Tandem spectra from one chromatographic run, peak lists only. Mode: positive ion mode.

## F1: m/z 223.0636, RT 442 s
strong (>30%): 173.5196
medium (5-30%): 146.2149 173.5291
weak (<5%): 78.0767 92.3118 115.3156 118.1013 129.6841 154.3672 162.2346 163.4982 163.6039 211.0205

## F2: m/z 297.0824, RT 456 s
strong (>30%): 66.0216 125.1497 125.9666 267.0007 283.0320

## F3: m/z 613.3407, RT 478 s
strong (>30%): 613.3410
weak (<5%): 169.8240 271.7450 294.7050 349.3535 402.6703 451.4776 575.7764

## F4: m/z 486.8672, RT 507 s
strong (>30%): 90.9774 129.0302 171.1383 314.1204 348.1045 424.3517

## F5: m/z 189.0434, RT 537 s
strong (>30%): 84.9600
medium (5-30%): 55.0844 88.9579 102.9712 116.9969

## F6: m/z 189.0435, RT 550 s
strong (>30%): 84.9605
medium (5-30%): 80.9256 92.9504 93.0383 98.0987 100.9080 154.1331

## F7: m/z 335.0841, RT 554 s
strong (>30%): 267.0966
medium (5-30%): 67.0815 85.0562 90.9773 106.8449 128.1367 307.0887 307.8813

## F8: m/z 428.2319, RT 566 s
strong (>30%): 84.9600 168.9810 186.9917 257.1426
medium (5-30%): 100.1130 102.9711 275.1532 299.1546 327.1498 369.1617
weak (<5%): 111.0447 144.9817 201.0088 205.0033 239.1340 281.1459 357.1237

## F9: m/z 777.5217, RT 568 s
strong (>30%): 307.1881
medium (5-30%): 308.1942 366.2610
weak (<5%): 71.0652 73.0841 107.0112 166.0844 570.6718

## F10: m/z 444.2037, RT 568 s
strong (>30%): 140.9645 156.9584 171.0154 184.9535 202.9654
medium (5-30%): 55.9453 88.9124 90.9773 100.1130 112.0339 119.0389 126.0881 158.9752 169.1121 174.9700 200.0377 384.1249 400.2166

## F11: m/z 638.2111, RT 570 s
strong (>30%): 90.9772 220.9357 307.1907
medium (5-30%): 266.2903 271.8003 302.1882 307.0700

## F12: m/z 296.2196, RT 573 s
strong (>30%): 84.9604 90.1055 95.0239 113.0466 206.0544 219.8766

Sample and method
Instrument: Thermo Fusion
Sample: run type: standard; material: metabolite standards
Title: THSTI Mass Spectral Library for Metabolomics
